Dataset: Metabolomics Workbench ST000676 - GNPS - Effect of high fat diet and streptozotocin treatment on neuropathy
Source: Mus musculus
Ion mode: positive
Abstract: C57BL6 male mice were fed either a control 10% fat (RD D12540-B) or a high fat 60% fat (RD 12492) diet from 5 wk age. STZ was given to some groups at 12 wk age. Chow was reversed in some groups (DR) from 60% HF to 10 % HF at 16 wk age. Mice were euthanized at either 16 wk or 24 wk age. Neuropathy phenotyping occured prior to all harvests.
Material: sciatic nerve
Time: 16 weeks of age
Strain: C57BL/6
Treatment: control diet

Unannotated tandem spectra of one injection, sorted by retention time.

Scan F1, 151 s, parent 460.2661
460.2667 / 10000; 443.2525 / 439; 425.3261 / 645; 415.2114 / 6338; 415.1850 / 170; 413.8976 / 170; 313.2674 / 516; 302.1391 / 145; 281.1332 / 419; 147.0594 / 152; 135.0821 / 1207; 133.0649 / 144; 129.0528 / 189; 119.0860 / 2971

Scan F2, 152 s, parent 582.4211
524.3712 / 10000; 506.3547 / 603; 470.0934 / 208; 394.0843 / 232; 337.0233 / 254; 184.0731 / 866; 104.1072 / 271

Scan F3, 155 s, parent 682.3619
682.3621 / 10000; 637.3031 / 2203; 581.2402 / 1014; 525.1760 / 193

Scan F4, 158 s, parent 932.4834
932.4826 / 1072; 654.3295 / 4041; 637.3036 / 10000; 581.2377 / 1119

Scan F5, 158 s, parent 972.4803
972.4785 / 3723; 655.3377 / 281; 654.3299 / 3748; 638.3034 / 861; 637.3038 / 10000; 581.2414 / 1271

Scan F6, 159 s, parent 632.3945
630.4139 / 2197; 615.3256 / 724; 533.2832 / 1348; 531.2580 / 1345; 469.3467 / 316; 455.3363 / 415; 185.0799 / 529; 133.0654 / 336; 119.0831 / 1486; 104.1080 / 397; 102.1281 / 10000; 101.1098 / 677; 88.1102 / 1493

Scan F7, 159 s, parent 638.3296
621.3093 / 532; 582.2455 / 10000; 581.2416 / 1941; 526.1823 / 2576; 525.1776 / 938; 470.1188 / 457; 469.1175 / 255; 394.0903 / 509; 393.0864 / 591; 338.0260 / 375; 337.0228 / 662

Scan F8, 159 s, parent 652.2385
635.2833 / 10000; 592.1674 / 383; 579.2231 / 568; 523.1572 / 359; 186.0865 / 572; 184.0738 / 1448

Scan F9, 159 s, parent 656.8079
656.8058 / 2367; 654.3269 / 1003; 648.2963 / 233; 640.3127 / 929; 639.3104 / 10000; 638.3018 / 435; 637.3054 / 5928; 584.2539 / 226; 583.2482 / 3416; 582.2452 / 906; 581.2428 / 1891; 527.1835 / 730; 526.1781 / 343; 525.1769 / 296

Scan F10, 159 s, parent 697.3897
637.3042 / 10000; 581.2423 / 2893; 525.1796 / 646

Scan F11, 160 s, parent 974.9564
974.9584 / 9502; 966.4413 / 545; 660.2858 / 360; 659.2850 / 6602; 655.3376 / 278; 654.3280 / 2373; 640.3049 / 206; 639.3143 / 641; 638.3080 / 1284; 637.3042 / 10000; 581.2410 / 1058

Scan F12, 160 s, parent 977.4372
977.4330 / 10000; 660.2902 / 493; 659.2836 / 8726

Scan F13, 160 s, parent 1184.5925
1184.5975 / 5498; 654.3322 / 327; 637.3030 / 768; 548.2982 / 1321; 531.2732 / 10000; 411.1809 / 265; 397.2015 / 503; 119.0861 / 245

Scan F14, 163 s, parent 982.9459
982.9446 / 8481; 953.0237 / 237; 923.2036 / 443; 922.4462 / 280; 676.2731 / 459; 675.2606 / 10000; 659.2871 / 739; 655.3441 / 373; 654.3327 / 2817; 638.3120 / 446; 638.2867 / 233; 637.3042 / 8765; 581.2581 / 407; 581.2298 / 610; 525.1604 / 229

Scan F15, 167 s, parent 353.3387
336.3225 / 2391; 335.3485 / 384; 335.2982 / 837; 308.2937 / 10000; 293.2427 / 898; 293.1693 / 449; 191.1778 / 373; 165.1639 / 703; 151.1468 / 359; 137.1344 / 351; 123.1146 / 358; 109.1034 / 439; 98.0644 / 364; 97.1026 / 392; 75.1008 / 318; 74.0985 / 2227; 69.0701 / 349; 59.0623 / 421

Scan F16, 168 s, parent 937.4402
937.4372 / 10000; 920.5662 / 192; 877.2792 / 241; 659.2857 / 8096; 553.2521 / 356; 301.1411 / 2866

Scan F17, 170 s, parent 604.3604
604.3628 / 10000; 602.4308 / 108; 587.3877 / 131; 587.3295 / 115; 586.3995 / 98; 569.3794 / 97; 559.3207 / 96; 546.3437 / 95; 546.2876 / 142; 544.2119 / 142; 531.2663 / 863; 461.2266 / 116; 441.3263 / 145; 429.3020 / 112; 397.2004 / 175; 326.2750 / 1609; 325.2722 / 1573; 313.2716 / 84; 263.1286 / 118; 185.0882 / 110; 119.0836 / 81; 74.0978 / 1175

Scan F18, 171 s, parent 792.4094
792.4099 / 10000; 775.4276 / 349; 775.3787 / 1429; 775.3535 / 434; 756.2436 / 293; 732.2546 / 165; 732.2179 / 463; 730.2523 / 206; 670.2665 / 236; 641.3123 / 2167; 639.2992 / 308; 607.5532 / 2961; 606.5500 / 581; 605.5571 / 627; 554.2500 / 394; 507.2435 / 437; 507.2238 / 326; 447.2169 / 820; 261.1140 / 283; 177.0910 / 1027; 133.0651 / 246; 119.0866 / 432

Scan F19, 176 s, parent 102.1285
102.1270 / 9302; 60.0834 / 2330; 60.0465 / 10000; 58.0675 / 259

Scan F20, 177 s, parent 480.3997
480.4050 / 10000; 463.3953 / 986; 463.1258 / 62; 462.2590 / 431; 379.2846 / 56; 355.0876 / 54; 339.2861 / 2429; 313.2901 / 101; 313.2251 / 101; 308.2863 / 201; 295.2605 / 197; 239.1501 / 89; 184.0713 / 155; 177.1167 / 114; 174.1325 / 151; 167.9932 / 790; 88.1158 / 134; 85.0298 / 145; 83.0856 / 104; 59.0623 / 66; 58.0767 / 87

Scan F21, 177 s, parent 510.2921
510.2929 / 10000; 508.7746 / 225; 508.6622 / 195; 493.4228 / 111; 493.3956 / 126; 492.3440 / 357; 449.2394 / 4259; 327.2956 / 129; 283.1756 / 258; 184.0738 / 850; 167.9772 / 551; 124.9996 / 157; 104.1061 / 863

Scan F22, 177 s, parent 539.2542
539.2543 / 10000; 537.5477 / 75; 521.3926 / 273; 521.3727 / 237; 483.1928 / 914; 483.1664 / 107; 479.2727 / 125; 356.3332 / 92; 253.1209 / 223; 231.0801 / 387; 185.0785 / 334; 184.0753 / 791; 175.0147 / 496; 159.0801 / 2012; 145.0632 / 87; 144.0577 / 132; 141.0676 / 114; 131.0828 / 170; 131.0514 / 131; 121.0628 / 107; 107.0483 / 359; 104.1055 / 155

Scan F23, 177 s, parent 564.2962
564.2976 / 4609; 504.2740 / 10000; 503.1886 / 302; 461.2303 / 438; 443.2221 / 5181

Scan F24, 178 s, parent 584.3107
584.3132 / 10000; 567.4123 / 173; 539.2535 / 7231; 526.2672 / 311; 524.2717 / 173; 483.1929 / 999; 371.2320 / 154; 231.0784 / 406; 219.1797 / 353; 175.0146 / 401; 159.0793 / 1508; 131.0847 / 159; 115.0575 / 147

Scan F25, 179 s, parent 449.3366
449.3391 / 10000; 431.3570 / 191; 414.3381 / 468; 404.2529 / 247; 403.3411 / 185; 295.3351 / 158; 295.3217 / 105; 295.3064 / 237; 171.1454 / 161; 59.0634 / 3633

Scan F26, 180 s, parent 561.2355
561.2350 / 10000; 543.2065 / 59; 526.8817 / 163; 525.9054 / 156; 520.2677 / 174; 502.3355 / 76; 502.3070 / 203; 502.2820 / 121; 501.3490 / 159; 501.3064 / 190; 420.3579 / 380; 420.3339 / 52; 59.0649 / 99

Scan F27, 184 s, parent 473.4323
473.4273 / 10000; 471.7541 / 227; 456.2650 / 167; 413.2721 / 531; 413.2536 / 319; 301.1382 / 605; 88.1125 / 6553; 88.0753 / 294; 59.0632 / 5033

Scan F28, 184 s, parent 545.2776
545.2790 / 4968; 435.1682 / 10000; 379.1054 / 852; 229.0021 / 2705; 183.0416 / 1219; 165.0308 / 261

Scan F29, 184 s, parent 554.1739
554.1758 / 3427; 537.1486 / 1352; 519.1499 / 397; 519.1281 / 333; 445.1088 / 294; 420.1830 / 1310; 419.1791 / 588; 371.1022 / 10000; 355.0701 / 6026; 341.0208 / 309; 297.0795 / 528; 281.0499 / 1331; 266.9973 / 1392; 223.0630 / 2372; 207.0314 / 787

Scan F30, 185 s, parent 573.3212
573.3203 / 10000; 556.4104 / 173; 529.2131 / 113; 513.1767 / 111; 510.2776 / 276; 439.2551 / 103; 439.2445 / 342; 415.2733 / 150; 411.1909 / 281; 397.2029 / 431; 305.1719 / 428; 295.2099 / 294; 263.1328 / 251; 263.1229 / 251; 205.0800 / 140; 175.1091 / 97; 161.1338 / 3811; 159.1125 / 154; 133.0999 / 974; 133.0715 / 85; 133.0643 / 94; 119.0844 / 828

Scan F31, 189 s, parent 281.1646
281.1671 / 2268; 207.0897 / 1646; 206.0895 / 875; 205.0837 / 382; 151.0286 / 10000; 150.0268 / 8389; 149.0226 / 5513; 123.0335 / 261; 122.0314 / 393; 121.0283 / 367

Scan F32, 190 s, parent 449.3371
449.3364 / 7026; 389.2605 / 2505; 367.2802 / 10000; 315.2253 / 630; 104.9917 / 747; 59.0629 / 2332

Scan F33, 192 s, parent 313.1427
313.1449 / 6509; 296.1952 / 277; 295.2267 / 277; 295.1916 / 208; 281.2470 / 203; 271.2643 / 431; 205.0849 / 3145; 149.0234 / 10000; 121.0274 / 576; 95.0864 / 236; 91.0553 / 8188

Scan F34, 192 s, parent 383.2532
383.2530 / 10000; 341.2361 / 385; 324.2292 / 205; 323.2240 / 8755; 301.1388 / 1048

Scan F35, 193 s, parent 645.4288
645.4323 / 4661; 585.3953 / 273; 367.2799 / 1437; 301.1396 / 10000; 301.0727 / 443

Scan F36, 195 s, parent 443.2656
443.2609 / 10000; 383.2467 / 2659; 341.2346 / 355; 323.2251 / 9170; 309.2093 / 4646

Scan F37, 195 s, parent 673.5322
673.5331 / 7822; 613.5078 / 282; 389.2618 / 529; 367.2806 / 1947; 329.2426 / 10000

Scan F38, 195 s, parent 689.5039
689.5085 / 3474; 647.4907 / 317; 629.4769 / 10000; 615.4854 / 243; 405.2310 / 723; 345.2142 / 1721

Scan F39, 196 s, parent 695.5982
695.5972 / 5068; 635.4817 / 284; 580.5347 / 503; 351.3065 / 10000; 350.3022 / 646

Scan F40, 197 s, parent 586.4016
586.4069 / 6382; 569.3840 / 10000; 526.3320 / 269; 466.2506 / 422; 435.3071 / 530; 302.3030 / 2534; 301.1426 / 342; 289.2492 / 691; 273.2572 / 414; 135.0812 / 222; 119.0855 / 1742

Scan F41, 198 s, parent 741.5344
682.4764 / 1096; 681.5369 / 10000; 681.4154 / 3212; 681.3265 / 876; 667.4628 / 1300; 659.3144 / 718; 659.2894 / 1112; 626.5149 / 2099; 626.4951 / 630; 558.4846 / 991; 523.3184 / 1279; 522.3229 / 1917; 463.3402 / 722; 414.2876 / 1508; 414.2612 / 2133; 413.2763 / 1080; 413.2596 / 3806; 397.2856 / 1811; 367.2951 / 804; 351.3071 / 1834; 301.1378 / 1456; 219.1740 / 1449

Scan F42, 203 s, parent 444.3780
444.3791 / 10000; 427.3755 / 310; 427.2312 / 99; 409.3641 / 121; 395.3372 / 86; 386.2603 / 146; 384.3275 / 66; 384.2848 / 85; 384.2536 / 186; 342.2407 / 71; 324.2299 / 723; 323.2204 / 149; 310.2281 / 65; 310.2107 / 116; 185.1546 / 65; 185.1131 / 83; 59.0628 / 3245

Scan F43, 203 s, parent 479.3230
479.3268 / 5328; 89.1158 / 2117; 88.1126 / 10000; 59.0624 / 1319

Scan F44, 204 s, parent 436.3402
436.3387 / 10000; 419.3667 / 230; 391.2841 / 5132; 377.1281 / 295; 279.1594 / 786; 261.1450 / 203; 261.0458 / 193; 167.0329 / 744; 149.0222 / 4443; 113.1335 / 247

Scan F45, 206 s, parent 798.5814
798.5824 / 2329; 408.3069 / 372; 391.2819 / 10000; 279.1601 / 609; 261.1484 / 297; 167.0342 / 536; 149.0232 / 1176

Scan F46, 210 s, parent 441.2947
441.2955 / 10000; 424.3946 / 297; 423.3268 / 2346; 383.3141 / 659; 383.2969 / 330; 381.1892 / 141; 380.8963 / 845; 323.2394 / 130; 323.2196 / 86; 322.2358 / 690; 320.8957 / 172; 180.9821 / 259; 163.1256 / 184; 88.1195 / 181; 59.0631 / 253

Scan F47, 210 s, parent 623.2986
623.2972 / 10000; 563.2158 / 1174; 413.2498 / 310; 59.0632 / 746

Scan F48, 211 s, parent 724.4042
724.4100 / 10000; 707.5101 / 318; 88.1111 / 1730

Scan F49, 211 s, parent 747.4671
745.1186 / 613; 730.4488 / 2508; 687.4825 / 471; 674.3849 / 6355; 649.5287 / 917; 618.3195 / 10000; 600.3138 / 1817; 562.2568 / 4882; 544.2387 / 839; 506.2194 / 303; 506.1991 / 1466; 506.1834 / 795; 469.2899 / 390; 456.2303 / 1153; 456.1998 / 288; 438.2022 / 921; 276.1001 / 438; 276.0927 / 432; 219.1717 / 333; 178.0940 / 780; 177.0882 / 1218; 163.1088 / 632

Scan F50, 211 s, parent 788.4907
788.5002 / 10000; 771.5668 / 83; 603.5293 / 3398; 398.2821 / 327; 397.2863 / 178; 285.1724 / 101; 184.0720 / 687; 59.0625 / 346

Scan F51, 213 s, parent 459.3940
459.3996 / 10000; 442.3589 / 200; 442.3329 / 300; 441.3806 / 300; 441.3058 / 399; 399.3212 / 190; 399.3033 / 507; 399.2836 / 633; 399.2627 / 665; 398.9590 / 1425; 398.8982 / 190; 301.1409 / 7134; 296.9449 / 246; 234.8826 / 291; 175.1136 / 252; 133.1040 / 164; 88.1130 / 327; 69.0452 / 685; 59.0637 / 2222

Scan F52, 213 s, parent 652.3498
652.3450 / 10000; 635.3458 / 171; 635.3152 / 412; 635.2462 / 341; 534.3179 / 78; 261.1161 / 310; 261.1027 / 310; 133.0853 / 78; 88.1113 / 911

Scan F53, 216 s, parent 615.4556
615.4523 / 10000; 606.9422 / 1461; 597.4498 / 66; 570.3914 / 97; 570.3591 / 97; 570.3079 / 162; 570.2977 / 65; 555.2921 / 85; 555.2444 / 160; 555.1629 / 96; 480.7853 / 119; 413.2755 / 299; 385.3595 / 107; 341.3340 / 176; 243.1468 / 113; 225.1863 / 82; 221.1314 / 232; 199.1250 / 77; 177.1140 / 241; 155.0951 / 102; 133.0885 / 240; 89.0591 / 363

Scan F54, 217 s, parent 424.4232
424.4250 / 10000; 407.3867 / 162; 407.3391 / 438; 406.3784 / 159; 383.2403 / 132; 381.3829 / 2722; 367.3714 / 468; 365.3041 / 65; 338.3424 / 692; 336.3256 / 678; 323.2266 / 598; 239.1461 / 616; 133.0851 / 109; 98.0964 / 72; 89.0615 / 130; 84.0853 / 66; 70.0668 / 660

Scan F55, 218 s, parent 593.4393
593.4386 / 10000; 591.3627 / 154; 584.9283 / 1730; 576.4044 / 130; 576.3453 / 807; 562.9341 / 161; 533.3153 / 104; 458.7872 / 290; 413.2685 / 151; 355.7924 / 106; 341.3437 / 225; 309.1909 / 111; 265.1666 / 195; 221.1448 / 134; 203.0396 / 180; 199.1209 / 102; 184.0769 / 101; 177.1073 / 267; 133.0858 / 289; 117.0935 / 88; 89.0608 / 245; 87.0442 / 120

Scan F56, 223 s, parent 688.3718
671.5005 / 1530; 671.3938 / 1403; 671.3403 / 8980; 573.4932 / 2593; 551.2919 / 10000; 549.2929 / 1038; 549.2589 / 1960; 503.3156 / 1877; 483.1854 / 1622; 431.2302 / 4656; 415.2522 / 2608; 403.2125 / 1482; 393.2967 / 4378; 392.2879 / 7073; 391.2786 / 5577; 285.1739 / 1662; 281.1711 / 1922; 280.1574 / 1153; 279.1539 / 1315; 167.0309 / 1816; 150.0269 / 1929; 149.0220 / 3262

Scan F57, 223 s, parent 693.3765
693.3749 / 10000; 691.1647 / 119; 676.5040 / 55; 633.3137 / 76; 578.5204 / 734; 415.2709 / 1053; 414.2674 / 1018; 413.2654 / 676; 303.1451 / 174; 302.1418 / 351; 301.1379 / 321; 59.0624 / 363

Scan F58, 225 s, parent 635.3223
635.3222 / 10000; 618.4434 / 52; 618.4293 / 63; 579.2584 / 1892; 523.1996 / 1372; 467.1367 / 611; 417.1506 / 65; 411.0704 / 67; 361.0931 / 231; 335.1743 / 119; 297.1257 / 75; 279.1118 / 131; 271.2053 / 95; 241.1952 / 105; 223.0515 / 129; 219.1739 / 399; 215.1447 / 90; 163.1104 / 191

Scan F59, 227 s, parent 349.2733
349.2705 / 10000; 332.2802 / 558; 331.9502 / 239; 314.9279 / 233; 314.2798 / 931; 296.9143 / 727; 286.8869 / 222; 254.9003 / 279; 128.9498 / 199; 71.0637 / 313; 70.0763 / 110; 59.0617 / 84

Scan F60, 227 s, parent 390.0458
373.1863 / 7036; 373.0946 / 9671; 357.0569 / 3441; 355.2736 / 1717; 355.0662 / 1715; 329.8846 / 3307; 263.0164 / 4429; 240.2066 / 1411; 223.2009 / 6120; 189.1337 / 5008; 167.0277 / 3529; 150.0261 / 3345; 149.0224 / 10000; 133.0631 / 8403; 101.0611 / 915
